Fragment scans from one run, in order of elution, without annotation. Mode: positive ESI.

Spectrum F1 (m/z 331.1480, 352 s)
112.9887 ... 0.49
136.9911 ... 0.43
151.0046 ... 0.48
156.9802 ... 0.40
163.0035 ... 0.42
167.0020 ... 0.34
170.9967 ... 0.71
182.9955 ... 0.31
185.0123 ... 1.00
211.0275 ... 0.44
225.0437 ... 0.31
239.0583 ... 0.48
251.0544 ... 0.36
265.0741 ... 0.37
289.0809 ... 0.36
289.0938 ... 0.55
291.0945 ... 0.30
293.0851 ... 0.52

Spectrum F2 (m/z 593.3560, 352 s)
173.0617 ... 0.07
184.1724 ... 0.10
195.0983 ... 0.17
200.1676 ... 0.05
227.1283 ... 0.07
405.2249 ... 0.57
406.2290 ... 0.18
421.2188 ... 1.00
422.2197 ... 0.15
422.2377 ... 0.04
479.2875 ... 0.06
576.4985 ... 0.08
578.5107 ... 0.16
578.5380 ... 0.14

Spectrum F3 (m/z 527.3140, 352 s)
91.0519 ... 0.01
119.0884 ... 0.02
136.0646 ... 0.01
184.1674 ... 0.05
185.1724 ... 0.01
255.1517 ... 0.01
301.1235 ... 0.01
326.3040 ... 0.01
343.1314 ... 0.02
454.2450 ... 0.01
479.3032 ... 0.01
508.4787 ... 0.01
509.3049 ... 0.01
509.4497 ... 0.01
510.2684 ... 0.01
525.4681 ... 0.01
525.4899 ... 0.01
527.3098 ... 1.00

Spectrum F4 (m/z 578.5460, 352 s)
182.1553 ... 1.00
184.1680 ... 0.22
208.1776 ... 0.14
380.3477 ... 0.20
539.2894 ... 0.10
559.2643 ... 0.08
560.5212 ... 0.14
561.5073 ... 0.15
562.5005 ... 0.12
562.5352 ... 0.15
563.2956 ... 0.09
564.5457 ... 0.10

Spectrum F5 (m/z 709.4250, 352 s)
85.0298 ... 0.16
149.1345 ... 0.19
218.9820 ... 0.17
247.2457 ... 0.21
265.2301 ... 0.15
265.2594 ... 0.25
309.0067 ... 0.17
311.0159 ... 0.19
339.2896 ... 0.60
340.2929 ... 0.19
414.2190 ... 0.22
416.2140 ... 0.18
416.2354 ... 0.16
575.2710 ... 1.00
576.2802 ... 0.42
577.2710 ... 0.39
677.3367 ... 0.15
709.4152 ... 0.76

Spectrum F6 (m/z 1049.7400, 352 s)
119.0889 ... 0.29
179.1002 ... 0.31
247.2430 ... 0.22
311.0129 ... 0.16
339.2914 ... 0.30
340.2868 ... 0.21
343.3438 ... 0.17
381.0327 ... 0.18
410.2114 ... 0.15
414.2188 ... 0.21
563.2040 ... 0.30
575.2680 ... 1.00
576.2773 ... 0.20
577.2585 ... 0.52
578.2667 ... 0.26
737.3192 ... 0.75
739.3399 ... 0.19
915.5606 ... 0.15

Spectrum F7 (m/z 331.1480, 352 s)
136.9906 ... 0.44
148.9871 ... 0.32
156.9794 ... 0.41
170.9956 ... 1.00
182.9974 ... 0.40
185.0092 ... 0.49
211.0226 ... 0.36
211.0350 ... 0.34
223.0254 ... 0.34
237.0425 ... 0.64
239.0533 ... 0.37
251.0585 ... 0.64
253.0712 ... 0.34
265.0724 ... 0.34
287.0703 ... 0.36
289.0878 ... 0.46
313.2050 ... 0.38
316.0425 ... 0.35

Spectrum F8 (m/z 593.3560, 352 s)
184.1695 ... 0.05
195.1004 ... 0.14
405.2221 ... 0.60
406.2225 ... 0.14
421.2206 ... 1.00
422.2232 ... 0.23
576.5061 ... 0.10
578.5145 ... 0.17
578.5433 ... 0.07

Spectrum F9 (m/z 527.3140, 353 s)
119.0873 ... 0.01
184.1697 ... 0.09
185.1737 ... 0.02
331.2239 ... 0.01
343.1311 ... 0.02
357.1619 ... 0.01
361.1503 ... 0.01
385.1774 ... 0.01
395.1756 ... 0.01
397.2478 ... 0.01
401.3834 ... 0.01
425.2439 ... 0.01
467.2748 ... 0.02
468.2851 ... 0.01
509.4660 ... 0.02
525.4810 ... 0.02
525.5085 ... 0.01
527.3073 ... 1.00

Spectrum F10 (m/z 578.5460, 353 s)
179.1403 ... 0.07
182.1535 ... 0.46
184.1689 ... 1.00
208.1651 ... 0.18
208.1774 ... 0.06
252.0080 ... 0.06
333.1978 ... 0.07
380.3510 ... 0.18
437.4049 ... 0.08
454.4385 ... 0.09
467.2440 ... 0.06
535.3611 ... 0.06
537.3168 ... 0.10
560.5128 ... 0.15
561.2944 ... 0.11
562.5316 ... 0.12
563.5031 ... 0.17
564.5077 ... 0.06

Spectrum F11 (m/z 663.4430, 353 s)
153.0565 ... 0.04
184.0780 ... 0.08
193.0511 ... 0.05
281.1071 ... 0.05
333.1753 ... 0.04
337.1610 ... 0.07
340.2803 ... 0.04
344.1443 ... 0.04
353.2320 ... 0.06
367.1799 ... 0.05
369.1477 ... 0.04
369.1739 ... 0.06
558.3174 ... 0.04
617.3605 ... 0.05
625.3625 ... 0.19
626.2325 ... 0.04
645.2365 ... 0.04
663.4449 ... 1.00

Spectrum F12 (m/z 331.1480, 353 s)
112.9888 ... 0.26
124.9911 ... 0.27
148.9890 ... 0.32
156.9743 ... 0.24
170.9926 ... 1.00
177.0202 ... 0.38
182.9969 ... 0.35
185.0119 ... 0.61
191.0335 ... 0.35
199.0288 ... 0.30
205.0530 ... 0.32
209.0117 ... 0.30
211.0272 ... 0.38
237.0430 ... 0.37
239.0542 ... 0.25
251.0587 ... 0.36
289.0822 ... 0.27
293.1061 ... 0.41

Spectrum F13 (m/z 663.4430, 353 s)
89.0577 ... 0.08
184.0719 ... 0.09
294.1149 ... 0.11
297.1028 ... 0.10
307.2724 ... 0.08
333.1770 ... 0.10
335.1534 ... 0.08
337.3172 ... 0.08
339.2927 ... 0.11
340.3169 ... 0.09
367.1715 ... 0.14
367.1948 ... 0.13
388.6748 ... 0.09
581.4100 ... 0.08
622.6182 ... 0.10
625.3677 ... 0.68
645.4807 ... 0.11
663.4432 ... 1.00

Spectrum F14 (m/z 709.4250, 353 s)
150.9783 ... 0.23
184.0660 ... 0.23
319.0531 ... 0.48
349.1438 ... 0.24
350.3196 ... 0.29
414.2495 ... 0.25
434.3159 ... 0.23
439.0897 ... 0.26
472.1583 ... 0.32
481.2525 ... 0.32
540.6442 ... 0.44
635.3143 ... 0.24
650.7642 ... 0.38
678.3599 ... 0.23
690.4992 ... 0.37
691.3089 ... 0.42
707.5377 ... 0.23
709.4301 ... 1.00

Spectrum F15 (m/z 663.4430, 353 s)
81.0755 ... 0.09
251.0243 ... 0.06
294.1139 ... 0.09
296.1237 ... 0.07
333.1750 ... 0.08
337.2469 ... 0.06
339.2926 ... 0.07
351.2127 ... 0.06
353.2288 ... 0.07
367.1761 ... 0.08
368.1994 ... 0.06
466.1715 ... 0.06
589.1744 ... 0.05
624.3658 ... 0.05
625.3697 ... 0.65
645.4948 ... 0.05
646.4464 ... 0.07
663.4390 ... 1.00

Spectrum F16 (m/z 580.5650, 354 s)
184.1691 ... 1.00
185.1731 ... 0.11
186.1481 ... 0.15
380.3522 ... 0.13
562.5232 ... 0.12
563.5151 ... 0.08

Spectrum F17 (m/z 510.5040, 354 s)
156.1375 ... 0.01
184.1693 ... 0.07
185.1748 ... 0.01
310.3117 ... 0.01
451.2841 ... 0.01
492.4895 ... 0.01
493.4753 ... 0.01
495.3145 ... 0.01
510.4993 ... 1.00

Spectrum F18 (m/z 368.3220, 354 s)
102.0919 ... 0.09
311.2945 ... 1.00
312.2982 ... 0.18
327.0773 ... 0.09
328.1471 ... 0.07
329.1536 ... 0.04

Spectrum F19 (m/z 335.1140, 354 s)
112.9918 ... 0.34
136.9908 ... 0.26
148.9922 ... 0.24
156.9783 ... 0.63
165.0216 ... 0.32
170.9951 ... 1.00
172.9890 ... 0.52
185.0104 ... 0.77
187.0051 ... 0.43
199.0241 ... 0.29
205.0509 ... 0.29
209.0074 ... 0.27
223.0237 ... 0.32
225.0415 ... 0.34
233.0804 ... 0.38
237.0470 ... 0.29
251.0574 ... 0.31
333.1357 ... 0.57

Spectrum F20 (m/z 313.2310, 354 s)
83.0847 ... 0.13
95.0831 ... 0.10
97.0662 ... 0.12
123.1195 ... 0.11
135.1172 ... 0.13
151.1500 ... 0.12
161.1327 ... 0.10
207.1092 ... 0.10
212.2219 ... 0.13
240.1521 ... 0.15
272.0434 ... 0.10
274.0618 ... 0.19
275.0717 ... 0.38
276.0891 ... 0.14
281.0550 ... 0.22
313.2298 ... 1.00

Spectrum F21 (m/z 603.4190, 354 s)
182.1300 ... 0.20
193.1606 ... 0.16
272.0874 ... 0.16
299.1089 ... 0.18
309.1766 ... 0.25
315.2297 ... 0.54
326.1421 ... 0.22
328.1331 ... 0.36
328.1524 ... 1.00
332.2632 ... 0.16
380.2094 ... 0.15
425.3391 ... 0.32
429.3686 ... 0.20
437.2124 ... 0.18
441.3388 ... 0.46
463.2294 ... 0.29
561.3288 ... 0.17
587.4106 ... 0.21

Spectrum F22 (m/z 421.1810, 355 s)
147.1186 ... 0.20
165.0945 ... 0.27
179.0967 ... 0.20
203.1059 ... 0.22
217.1222 ... 1.00
219.1369 ... 0.17
231.1289 ... 0.21
243.1380 ... 0.23
301.2034 ... 0.24
316.2363 ... 0.17
353.2473 ... 0.17
360.2963 ... 0.17
379.1902 ... 0.20
381.1946 ... 0.17
385.3086 ... 0.21
386.3108 ... 0.27
402.3339 ... 0.37
405.3126 ... 0.24

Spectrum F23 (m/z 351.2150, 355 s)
112.9912 ... 0.20
145.1024 ... 0.18
170.9911 ... 0.18
172.9900 ... 0.23
185.0056 ... 0.30
225.0504 ... 0.20
239.1120 ... 0.19
265.1638 ... 0.14
269.0545 ... 0.19
271.0768 ... 0.17
281.2154 ... 0.21
309.1732 ... 0.26
311.1075 ... 0.18
320.2262 ... 0.17
332.1729 ... 0.22
333.2048 ... 0.17
337.2463 ... 0.24
351.2107 ... 1.00

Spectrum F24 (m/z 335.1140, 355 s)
151.0038 ... 0.41
156.9816 ... 0.32
163.0058 ... 0.37
170.9953 ... 1.00
172.9918 ... 0.50
177.0214 ... 0.39
182.9968 ... 0.40
185.0110 ... 0.81
187.0055 ... 0.44
193.0344 ... 0.30
197.0105 ... 0.33
211.0258 ... 0.31
223.0251 ... 0.40
225.0419 ... 0.29
237.0420 ... 0.45
251.0582 ... 0.44
279.0882 ... 0.32
333.1347 ... 0.56

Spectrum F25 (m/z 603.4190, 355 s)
151.9978 ... 0.04
166.1618 ... 0.03
199.1488 ... 0.03
208.1678 ... 0.05
271.0771 ... 0.04
285.0967 ... 0.03
307.2612 ... 0.04
326.1358 ... 0.22
328.1486 ... 1.00
329.1557 ... 0.10
385.1985 ... 0.06
388.4095 ... 0.05
425.3434 ... 0.07
426.3401 ... 0.03
445.1761 ... 0.03
464.2439 ... 0.04
470.2206 ... 0.03
560.3547 ... 0.03

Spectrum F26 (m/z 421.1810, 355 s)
133.1092 ... 0.23
165.0927 ... 0.37
183.1204 ... 0.19
217.1224 ... 0.85
231.1371 ... 0.32
238.0753 ... 0.19
239.0758 ... 0.32
340.3186 ... 0.20
355.2612 ... 0.35
379.1910 ... 0.46
380.1965 ... 0.25
381.2059 ... 0.61
382.1937 ... 1.00
383.1877 ... 0.68
384.2031 ... 0.21
403.2975 ... 0.18
405.3094 ... 0.31
407.2912 ... 0.21

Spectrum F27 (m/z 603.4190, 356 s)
119.0816 ... 0.03
208.1723 ... 0.06
224.0629 ... 0.03
295.1874 ... 0.04
326.1314 ... 0.11
326.1591 ... 0.06
328.1489 ... 1.00
329.1581 ... 0.06
330.1615 ... 0.05
335.1544 ... 0.03
383.1996 ... 0.05
385.1853 ... 0.09
425.3361 ... 0.08
431.3813 ... 0.05
549.2833 ... 0.03
586.4823 ... 0.03
587.3669 ... 0.07
603.4213 ... 0.14

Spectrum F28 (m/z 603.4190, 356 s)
164.1059 ... 0.05
284.0913 ... 0.07
299.2294 ... 0.06
326.1523 ... 0.09
328.1492 ... 1.00
329.1562 ... 0.10
330.1647 ... 0.07
378.1857 ... 0.08
385.1872 ... 0.29
386.1946 ... 0.05
425.3286 ... 0.11
425.3467 ... 0.06
426.3441 ... 0.08
433.3589 ... 0.06
535.2605 ... 0.07
558.3121 ... 0.11
585.4839 ... 0.20
586.4834 ... 0.06

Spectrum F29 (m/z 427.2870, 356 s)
112.9907 ... 0.03
156.9805 ... 0.03
170.9962 ... 0.10
172.9912 ... 0.05
185.0109 ... 0.13
187.0067 ... 0.07
199.0258 ... 0.06
241.0726 ... 0.08
242.0794 ... 0.10
243.0723 ... 0.06
244.0752 ... 0.06
270.0761 ... 0.08
272.0697 ... 0.04
385.1884 ... 1.00
386.1911 ... 0.32
387.1851 ... 0.61
388.1869 ... 0.14
389.1821 ... 0.09

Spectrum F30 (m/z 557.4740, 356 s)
156.1378 ... 0.42
157.1429 ... 0.33
158.1459 ... 0.07
317.2460 ... 0.08
331.2653 ... 0.05
383.3661 ... 0.07
384.3774 ... 0.07
401.3257 ... 0.06
415.3534 ... 0.09
473.3646 ... 0.06
521.4349 ... 0.23
522.4359 ... 0.13
538.5218 ... 0.07
539.4443 ... 0.34
539.5046 ... 0.12
540.4507 ... 0.09
555.5267 ... 1.00

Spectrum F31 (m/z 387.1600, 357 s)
109.0981 ... 0.51
172.9886 ... 0.87
173.0003 ... 0.31
187.0050 ... 0.62
189.0168 ... 0.27
193.1625 ... 0.32
201.0206 ... 0.36
243.0669 ... 0.30
244.0721 ... 0.37
245.2264 ... 0.32
272.0696 ... 0.29
345.1461 ... 0.38
346.1623 ... 0.44
347.1651 ... 0.67
348.1444 ... 0.30
349.1428 ... 0.50
349.1690 ... 0.34
350.1668 ... 1.00

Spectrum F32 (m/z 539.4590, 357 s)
95.0877 ... 0.10
156.1409 ... 0.12
170.1512 ... 0.30
200.1653 ... 0.12
283.2675 ... 0.13
301.8582 ... 0.16
340.3204 ... 1.00
353.1531 ... 0.08
354.3334 ... 0.12
360.1784 ... 0.09
361.7911 ... 0.08
368.3659 ... 0.09
397.3158 ... 0.11
483.2654 ... 0.85
483.2883 ... 0.21
495.1642 ... 0.09
521.4264 ... 0.18
521.4500 ... 0.11

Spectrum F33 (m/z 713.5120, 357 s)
385.1882 ... 1.00
386.1902 ... 0.20
387.1850 ... 0.35
388.1873 ... 0.06

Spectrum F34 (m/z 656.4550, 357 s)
151.9876 ... 0.15
250.0785 ... 0.12
257.1913 ... 0.16
264.1190 ... 0.12
267.0619 ... 0.35
269.0689 ... 0.19
303.1102 ... 0.16
378.1807 ... 0.23
391.2537 ... 0.35
405.1464 ... 0.14
500.2797 ... 0.12
513.3330 ... 0.13
545.2757 ... 0.18
567.3814 ... 0.27
625.2177 ... 0.18
638.4788 ... 0.19
639.4198 ... 0.13
656.4595 ... 1.00

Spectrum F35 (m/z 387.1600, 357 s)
158.9735 ... 0.33
172.9898 ... 1.00
187.0063 ... 0.64
199.0117 ... 0.29
211.0028 ... 0.32
213.0222 ... 0.55
255.0701 ... 0.31
255.9297 ... 0.30
257.0828 ... 0.47
285.1194 ... 0.31
286.1179 ... 0.30
332.1371 ... 0.31
347.1660 ... 0.40
349.1459 ... 0.35
349.1682 ... 0.32
350.1581 ... 0.49
350.1779 ... 0.44
385.1682 ... 0.52

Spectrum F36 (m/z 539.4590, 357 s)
123.1182 ... 0.05
170.1519 ... 0.19
182.1542 ... 0.06
200.1701 ... 0.05
237.1575 ... 0.09
283.2538 ... 0.15
283.2668 ... 0.06
336.1038 ... 0.05
340.3208 ... 0.71
341.3221 ... 0.13
481.2872 ... 0.05
483.2686 ... 1.00
497.3125 ... 0.06
520.4244 ... 0.10
521.4387 ... 0.12
521.4811 ... 0.05
524.3372 ... 0.08
537.5051 ... 0.14

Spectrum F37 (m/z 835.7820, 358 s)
87.0468 ... 0.21
89.0605 ... 1.00
133.0859 ... 0.48
184.0700 ... 0.24
226.0224 ... 0.45
245.2234 ... 0.20
339.2936 ... 0.33
342.1354 ... 0.23
385.1966 ... 0.27
408.3439 ... 0.22
425.3456 ... 0.21
645.2548 ... 0.24
663.7966 ... 0.20
673.4647 ... 0.19
675.4486 ... 0.19
697.4747 ... 0.30
782.5687 ... 0.35
817.2609 ... 0.34

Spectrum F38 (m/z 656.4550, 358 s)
234.0711 ... 0.58
256.0139 ... 0.17
267.0677 ... 1.00
277.0867 ... 0.23
332.1448 ... 0.20
346.1513 ... 0.22
363.1611 ... 0.25
376.3040 ... 0.19
378.1686 ... 0.25
378.1886 ... 0.56
379.8407 ... 0.22
383.1943 ... 0.28
390.2557 ... 0.20
544.2731 ... 0.28
570.3489 ... 0.31
639.3918 ... 0.20
639.4928 ... 0.29
641.4516 ... 0.29

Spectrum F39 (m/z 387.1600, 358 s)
156.9908 ... 0.12
172.9952 ... 0.17
187.0124 ... 0.12
193.0020 ... 0.12
236.0557 ... 0.16
255.0730 ... 0.17
284.1171 ... 0.12
285.1132 ... 0.13
304.1058 ... 0.11
345.1503 ... 1.00
346.1546 ... 0.34
347.1617 ... 0.48
348.1662 ... 0.25
349.1505 ... 0.49
350.1559 ... 0.17
350.1781 ... 0.10
371.2485 ... 0.18
372.2551 ... 0.16

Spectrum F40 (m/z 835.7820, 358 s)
273.2225 ... 0.32
340.3168 ... 0.33
389.3407 ... 0.37
401.3455 ... 0.37
447.3290 ... 0.46
461.3558 ... 0.37
473.3583 ... 0.34
555.4366 ... 0.58
557.4552 ... 0.57
569.4617 ... 0.45
581.4586 ... 0.83
615.4689 ... 0.31
651.5270 ... 0.62
793.4083 ... 0.49
794.4122 ... 0.63
799.6595 ... 0.30
817.6702 ... 1.00
818.6925 ... 0.41

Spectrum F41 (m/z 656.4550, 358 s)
267.0660 ... 0.54
307.0952 ... 0.46
330.1648 ... 0.46
378.1789 ... 0.94
378.1945 ... 0.60
413.1935 ... 0.52
446.2247 ... 0.45
456.1380 ... 0.43
459.4131 ... 0.81
466.3007 ... 0.75
481.3569 ... 0.34
525.3049 ... 0.47
544.2733 ... 0.35
615.3132 ... 0.37
638.3710 ... 0.41
639.4564 ... 0.75
640.3707 ... 1.00
640.4504 ... 0.32

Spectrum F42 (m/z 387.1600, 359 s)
107.0852 ... 0.11
161.1298 ... 0.11
175.1485 ... 0.14
215.1712 ... 0.11
251.1920 ... 0.11
255.0706 ... 0.10
270.0912 ... 0.15
304.1163 ... 0.12
343.2731 ... 0.13
345.1516 ... 1.00
346.1451 ... 0.31
347.1558 ... 0.42
347.1740 ... 0.25
348.1527 ... 0.33
349.1536 ... 0.27
350.1476 ... 0.24
370.2886 ... 0.13
385.1642 ... 0.13

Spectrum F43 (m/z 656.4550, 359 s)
102.0901 ... 0.39
180.0177 ... 0.20
267.0699 ... 0.33
328.1520 ... 0.23
347.1596 ... 0.21
351.1550 ... 0.16
363.1642 ... 0.19
378.1832 ... 0.54
412.1858 ... 1.00
434.1238 ... 0.14
454.1394 ... 0.16
456.1404 ... 0.18
459.2637 ... 0.20
583.3495 ... 0.15
613.2769 ... 0.19
640.3787 ... 0.20
641.3751 ... 0.15
641.4171 ... 0.27

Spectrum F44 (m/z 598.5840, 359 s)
200.1649 ... 1.00
201.1674 ... 0.10
382.3675 ... 0.14

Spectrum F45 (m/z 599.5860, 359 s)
182.1543 ... 0.05
200.1653 ... 1.00
201.1682 ... 0.11
382.3678 ... 0.14

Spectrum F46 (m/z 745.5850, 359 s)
399.2034 ... 0.12
400.2069 ... 0.03
401.2189 ... 1.00
402.2213 ... 0.20
403.2154 ... 0.35
404.2166 ... 0.05

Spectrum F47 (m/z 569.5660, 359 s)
170.1547 ... 1.00
171.1572 ... 0.10
184.1702 ... 0.86
185.1729 ... 0.10
368.3506 ... 0.08
382.3672 ... 0.11
550.5292 ... 0.09
551.5172 ... 0.21

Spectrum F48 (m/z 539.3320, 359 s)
145.1032 ... 0.08
170.1532 ... 0.26
184.1698 ... 1.00
187.1423 ... 0.08
283.2651 ... 0.08
300.2886 ... 0.07
321.6728 ... 0.10
328.1477 ... 0.15
340.3177 ... 0.31
340.9984 ... 0.17
437.3395 ... 0.09
483.2691 ... 0.92
501.1464 ... 0.23
503.4220 ... 0.10
520.5185 ... 0.08
521.4335 ... 0.55
522.4217 ... 0.10
522.4406 ... 0.26

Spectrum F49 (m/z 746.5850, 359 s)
89.0618 ... 0.04
133.0870 ... 0.02
399.2039 ... 0.14
400.2073 ... 0.06
401.2182 ... 1.00
402.2231 ... 0.34
403.2159 ... 0.61
404.2189 ... 0.14
405.2142 ... 0.09
731.5108 ... 0.02

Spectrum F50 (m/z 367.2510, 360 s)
91.0537 ... 0.26
107.0835 ... 0.20
123.1154 ... 0.19
285.0974 ... 0.18
306.2185 ... 0.23
311.2933 ... 1.00
312.2952 ... 0.18
325.1160 ... 0.21
326.1268 ... 0.35
326.1439 ... 0.20
327.0820 ... 0.55
327.1401 ... 0.58
328.0665 ... 0.20
328.1407 ... 0.91
328.1577 ... 0.66
329.1610 ... 0.59
330.1366 ... 0.18
352.2934 ... 0.26

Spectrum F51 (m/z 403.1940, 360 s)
229.1156 ... 0.47
241.0378 ... 0.40
315.2159 ... 0.46
321.1529 ... 0.86
323.1298 ... 0.47
323.1612 ... 0.53
324.1439 ... 0.40
361.1481 ... 0.79
362.1257 ... 0.35
362.1427 ... 0.45
363.1574 ... 0.50
363.2025 ... 1.00
363.2178 ... 0.49
364.2971 ... 0.42
365.1094 ... 0.84
365.1763 ... 0.42
387.3021 ... 0.38

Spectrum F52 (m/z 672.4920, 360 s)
181.0556 ... 0.34
184.0730 ... 0.75
199.1553 ... 0.42
215.0654 ... 1.00
225.1339 ... 0.39
326.1353 ... 0.32
348.1431 ... 0.42
363.1697 ... 0.57
394.2537 ... 0.76
401.2279 ... 0.76
415.2280 ... 0.37
434.1352 ... 0.42
478.3856 ... 0.39
479.2079 ... 0.35
542.1207 ... 0.33
641.3873 ... 0.43
642.4661 ... 0.44
656.1221 ... 0.48

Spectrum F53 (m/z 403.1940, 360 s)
141.9732 ... 0.39
191.1076 ... 0.25
201.1285 ... 0.41
234.1613 ... 0.21
317.2527 ... 0.20
321.1474 ... 1.00
323.1443 ... 0.29
323.1615 ... 0.24
349.2032 ... 0.25
362.1290 ... 0.19
362.1510 ... 0.43
363.1700 ... 0.44
363.1950 ... 0.33
363.2205 ... 0.21
366.1676 ... 0.29
369.2310 ... 0.19
370.2285 ... 0.23
386.2490 ... 0.49

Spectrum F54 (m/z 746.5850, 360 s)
89.0595 ... 0.42
133.0878 ... 1.00
177.1135 ... 0.20
255.1259 ... 0.12
334.1537 ... 0.15
389.1906 ... 0.19
401.2134 ... 0.15
401.2271 ... 0.31
403.2166 ... 0.29
404.2121 ... 0.14
446.2149 ... 0.11
547.3210 ... 0.11
575.0607 ... 0.14
606.1017 ... 0.15
657.5192 ... 0.12
710.3543 ... 0.11
731.5049 ... 0.36
746.5773 ... 0.11

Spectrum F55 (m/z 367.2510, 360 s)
95.0875 ... 0.48
111.0817 ... 0.19
181.0392 ... 0.18
209.1324 ... 0.27
241.1831 ... 0.20
275.1977 ... 0.26
279.2274 ... 0.23
285.0742 ... 0.21
311.1805 ... 0.19
311.2940 ... 1.00
326.1150 ... 0.24
327.0758 ... 0.68
327.1147 ... 0.19
327.1320 ... 0.35
328.1319 ... 0.51
329.1219 ... 0.57
329.1582 ... 0.30
353.2571 ... 0.23

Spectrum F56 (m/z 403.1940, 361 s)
277.2007 ... 0.45
321.1370 ... 0.41
321.1588 ... 1.00
323.9464 ... 0.27
328.0584 ... 0.30
333.2112 ... 0.35
347.0096 ... 0.27
347.1053 ... 0.34
347.1325 ... 0.35
361.1527 ... 0.28
363.1663 ... 0.46
364.1850 ... 0.24
365.1689 ... 0.64
365.1941 ... 0.51
365.2295 ... 0.57
366.1488 ... 0.30
387.2196 ... 0.63
387.3002 ... 0.26

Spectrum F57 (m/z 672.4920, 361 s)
89.1093 ... 0.64
110.9549 ... 0.53
137.0685 ... 0.69
184.0774 ... 0.57
211.1492 ... 0.80
298.2742 ... 0.42
319.2219 ... 0.47
345.1543 ... 0.65
361.1932 ... 0.81
383.1910 ... 0.79
423.1709 ... 0.58
426.0098 ... 0.56
458.2273 ... 0.62
516.2560 ... 0.84
525.2095 ... 0.66
581.7648 ... 0.44
654.3142 ... 1.00
657.3801 ... 0.78

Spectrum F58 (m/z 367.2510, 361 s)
124.9875 ... 0.22
133.0442 ... 0.17
275.1988 ... 0.21
285.0805 ... 0.21
293.2133 ... 0.21
311.1806 ... 0.19
311.2898 ... 0.24
312.2994 ... 0.17
326.1300 ... 0.14
327.0775 ... 0.48
327.1253 ... 0.20
328.1463 ... 0.21
329.1234 ... 0.31
329.1481 ... 0.29
330.1341 ... 0.29
334.2050 ... 0.34
335.1817 ... 0.27
367.2518 ... 1.00

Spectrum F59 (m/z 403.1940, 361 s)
93.0704 ... 0.20
133.0593 ... 0.29
157.1002 ... 0.23
187.0006 ... 0.25
291.1874 ... 0.28
321.1552 ... 0.42
322.1501 ... 0.31
343.1337 ... 0.35
344.1484 ... 0.23
361.1566 ... 0.40
362.1648 ... 0.24
363.1556 ... 0.24
364.1744 ... 1.00
365.1303 ... 0.36
365.1782 ... 0.85
366.1469 ... 0.39
387.2979 ... 0.21
391.2848 ... 0.28

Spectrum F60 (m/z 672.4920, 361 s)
147.1154 ... 0.72
258.0513 ... 0.56
302.2537 ... 0.37
347.1240 ... 0.38
349.1446 ... 0.80
365.2527 ... 0.40
378.1849 ... 1.00
382.1832 ... 0.85
382.2100 ... 0.40
438.0559 ... 0.42
483.2250 ... 0.58
502.2498 ... 0.70
530.2390 ... 0.67
653.3570 ... 0.49
654.4473 ... 0.38
655.4622 ... 0.58
659.1182 ... 0.51
672.4821 ... 0.86

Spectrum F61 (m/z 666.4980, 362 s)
665.4428 ... 1.00
665.5145 ... 0.01
666.4456 ... 0.57

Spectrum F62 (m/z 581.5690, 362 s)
182.1541 ... 1.00
183.1575 ... 0.11
382.3672 ... 0.14
563.4989 ... 0.07
563.5240 ... 0.11
564.5221 ... 0.05

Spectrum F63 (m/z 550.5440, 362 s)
124.1103 ... 0.13
156.1404 ... 0.17
170.1548 ... 1.00
171.1545 ... 0.15
182.1504 ... 0.12
184.0741 ... 0.80
184.1720 ... 0.33
354.2275 ... 0.38
355.0559 ... 0.10
364.3535 ... 0.14
382.3698 ... 0.17
383.3737 ... 0.15
477.0483 ... 0.20
504.3468 ... 0.24
521.2020 ... 0.12
523.3629 ... 0.12
532.5226 ... 0.15
533.5061 ... 0.17

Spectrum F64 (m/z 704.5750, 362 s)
104.1062 ... 0.62
109.1006 ... 0.63
161.1117 ... 0.56
184.0719 ... 0.69
203.1880 ... 0.42
261.2332 ... 0.44
333.1678 ... 0.62
351.1472 ... 1.00
353.1640 ... 0.51
363.1701 ... 0.54
408.1895 ... 0.54
541.3737 ... 0.53
547.1177 ... 0.47
613.4984 ... 0.42
659.3515 ... 0.43
685.5748 ... 0.43
689.4315 ... 0.89
702.4487 ... 0.57

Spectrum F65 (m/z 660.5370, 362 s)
89.0583 ... 1.00
133.0840 ... 0.22
133.0956 ... 0.19
184.0739 ... 0.54
218.1163 ... 0.18
236.0427 ... 0.16
277.2179 ... 0.18
319.1266 ... 0.17
348.2334 ... 0.25
367.2107 ... 0.36
407.2484 ... 0.18
527.3197 ... 0.16
568.5115 ... 0.18
571.1187 ... 0.30
614.3188 ... 0.20
643.4783 ... 0.19
644.8771 ... 0.22
660.5304 ... 0.68

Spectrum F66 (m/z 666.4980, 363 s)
125.0994 ... 0.69
236.0047 ... 0.76
243.2052 ... 0.77
244.1344 ... 0.77
271.0892 ... 0.85
276.1835 ... 0.64
319.0875 ... 0.72
339.1285 ... 1.00
373.1685 ... 0.71
373.2143 ... 0.64
374.1903 ... 0.69
375.1794 ... 0.70
477.1660 ... 0.70
535.1387 ... 0.89
581.3579 ... 0.89
584.3169 ... 0.77
626.2388 ... 0.88
649.3508 ... 0.96

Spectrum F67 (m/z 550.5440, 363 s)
156.1314 ... 0.16
156.1457 ... 0.19
170.1535 ... 1.00
182.1514 ... 0.20
184.0736 ... 0.82
184.1718 ... 0.35
192.1367 ... 0.16
340.3214 ... 0.26
354.2336 ... 0.19
371.3546 ... 0.16
382.3801 ... 0.16
477.0467 ... 0.26
512.2239 ... 0.33
522.3562 ... 0.19
532.5134 ... 0.31

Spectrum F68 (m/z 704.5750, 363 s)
227.0730 ... 0.51
253.0808 ... 0.39
265.0550 ... 0.47
335.1788 ... 0.50
336.1737 ... 0.41
347.1185 ... 0.73
351.1406 ... 0.68
352.1586 ... 0.70
353.1643 ... 0.43
353.2615 ... 0.42
378.1886 ... 0.44
388.1277 ... 0.98
407.1567 ... 0.39
505.3639 ... 0.39
534.8412 ... 0.46
573.2556 ... 0.84
576.2724 ... 1.00
686.5070 ... 0.38

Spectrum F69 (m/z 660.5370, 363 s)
88.9868 ... 0.71
89.0624 ... 0.32
133.0846 ... 0.45
184.0781 ... 1.00
189.1675 ... 0.32
267.0665 ... 0.30
335.2185 ... 0.34
355.1092 ... 0.39
363.1183 ... 0.27
369.1408 ... 0.35
461.2927 ... 0.37
613.2921 ... 0.62
614.3234 ... 0.63
614.3489 ... 0.30
615.3181 ... 0.26
626.5231 ... 0.49
644.5941 ... 0.29
645.4487 ... 0.29

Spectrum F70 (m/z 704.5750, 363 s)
137.1296 ... 0.89
181.1248 ... 0.63
184.0766 ... 0.74
211.1067 ... 0.63
251.0374 ... 0.87
293.2185 ... 0.65
334.1591 ... 0.65
335.1926 ... 0.64
341.1109 ... 0.82
351.1315 ... 0.73
413.1973 ... 0.83
421.2616 ... 0.95
542.3317 ... 0.87
546.2759 ... 1.00
563.3934 ... 0.92
573.2501 ... 0.98
671.8229 ... 0.66
704.5754 ... 0.93

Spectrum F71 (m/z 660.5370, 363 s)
95.0860 ... 0.51
121.1046 ... 0.32
125.0944 ... 0.47
177.1083 ... 0.34
203.1015 ... 0.34
217.0317 ... 0.32
218.0495 ... 1.00
318.2666 ... 0.42
323.1690 ... 0.28
327.0989 ... 0.31
404.1717 ... 0.50
461.1436 ... 0.28
501.3727 ... 0.31
571.3043 ... 0.37
613.3400 ... 0.34
644.6091 ... 0.69
645.6177 ... 0.31
658.3884 ... 0.69

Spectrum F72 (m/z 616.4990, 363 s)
87.0452 ... 0.09
89.0597 ... 0.17
176.9669 ... 0.14
221.1390 ... 0.07
274.9992 ... 0.07
313.1018 ... 0.10
319.1940 ... 0.07
334.1604 ... 0.09
349.1436 ... 0.12
383.2107 ... 0.11
409.1914 ... 0.07
411.2018 ... 0.30
412.2094 ... 0.18
571.2604 ... 0.07
573.2545 ... 1.00
574.2605 ... 0.15
599.4326 ... 0.17
616.5054 ... 0.18

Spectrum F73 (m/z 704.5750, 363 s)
121.1029 ... 0.45
133.0943 ... 0.37
209.1415 ... 0.36
239.0773 ... 0.91
256.0518 ... 0.34
259.0676 ... 0.35
337.2804 ... 0.41
340.3148 ... 0.75
366.1867 ... 0.34
370.1774 ... 0.99
380.2460 ... 0.48
389.1640 ... 0.41
407.0901 ... 0.48
455.2722 ... 0.61
462.1233 ... 0.57
515.4499 ... 0.72
587.1448 ... 0.36
640.2370 ... 1.00

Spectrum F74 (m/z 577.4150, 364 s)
182.1536 ... 1.00
382.3632 ... 0.14
562.5276 ... 0.10
563.5146 ... 0.20

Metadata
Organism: Lecanicillium psalliotae
Mass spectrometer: Xevo TQ MS
Medium: oats
Strain: H35
Project: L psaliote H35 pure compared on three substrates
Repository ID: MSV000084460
